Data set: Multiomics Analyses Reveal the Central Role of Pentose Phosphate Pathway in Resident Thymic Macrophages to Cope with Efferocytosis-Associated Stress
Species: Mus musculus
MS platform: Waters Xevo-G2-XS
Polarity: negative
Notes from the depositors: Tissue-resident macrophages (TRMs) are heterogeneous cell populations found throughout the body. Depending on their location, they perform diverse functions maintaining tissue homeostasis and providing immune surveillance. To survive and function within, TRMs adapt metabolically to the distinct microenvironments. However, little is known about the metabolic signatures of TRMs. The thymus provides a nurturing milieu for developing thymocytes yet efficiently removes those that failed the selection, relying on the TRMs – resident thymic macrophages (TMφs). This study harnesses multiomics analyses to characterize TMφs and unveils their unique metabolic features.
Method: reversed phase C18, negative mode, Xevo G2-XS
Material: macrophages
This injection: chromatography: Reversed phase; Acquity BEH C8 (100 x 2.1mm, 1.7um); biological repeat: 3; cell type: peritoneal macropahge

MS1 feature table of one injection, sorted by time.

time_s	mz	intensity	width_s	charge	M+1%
307	331.266	1.0e6	33	1	20
312	265.147	1.3e5	58	-	-
312	325.184	5.5e4	58	-	-
312	339.199	4.3e4	50	-	-
312	311.168	3.9e4	61	-	-
313	790.538	8.4e4	19	1	41
314	722.512	2.3e5	20	1	40
319	764.549	4.5e4	20	-	-
321	885.548	8.1e5	11	1	42
324	748.525	7.7e4	20	-	-
324	774.542	3.3e4	5	-	-
326	767.529	5.4e4	16	-	-
327	766.539	6.5e4	27	-	-
330	795.551	7.1e4	31	1	37
331	821.565	6.8e4	33	1	41
337	847.581	2.5e4	16	-	-
345	149.995	5.9e4	46	-	-
350	146.966	9.4e3	11	-	-
351	293.179	2.4e4	32	-	-
351	266.151	1.2e4	22	-	-
357	135.971	1.1e5	60	-	-
357	160.912	6.4e3	5	-	-
363	146.966	6.2e3	5	-	-
364	158.912	6.4e3	5	-	-
367	821.495	4.9e4	7	1	47
369	118.924	1.8e4	33	-	-
370	178.842	2.2e4	33	-	-
370	176.843	1.2e4	22	-	-
370	116.929	1.1e4	25	-	-
370	180.840	8.0e3	16	-	-
374	753.548	1.4e5	3	-	-
378	162.960	1.3e4	5	-	-
378	135.971	1.2e4	10	-	-
381	227.201	2.5e4	3	-	-
381	146.966	1.7e4	23	-	-
383	255.232	3.5e3	7	-	-
383	118.924	2.7e3	16	-	-
384	253.217	1.2e4	4	-	-
384	194.905	2.8e3	6	-	-
390	180.839	3.2e3	55	-	-
400	118.009	3.6e3	27	-	-
400	96.978	2.4e3	140	-	-
404	154.960	1.8e4	47	-	-
408	254.919	3.2e3	55	-	-
417	194.952	3.4e3	44	-	-
430	99.926	2.1e3	30	-	-
432	196.904	2.3e3	63	-	-
448	272.883	2.4e3	51	-	-
470	146.966	1.9e3	15	-	-
475	93.973	1.2e3	4	-	-
477	254.917	1.6e3	15	-	-
483	194.952	1.7e3	12	-	-
503	272.882	1.7e3	50	-	-
508	194.951	1.8e3	21	-	-
529	194.951	1.7e3	11	-	-
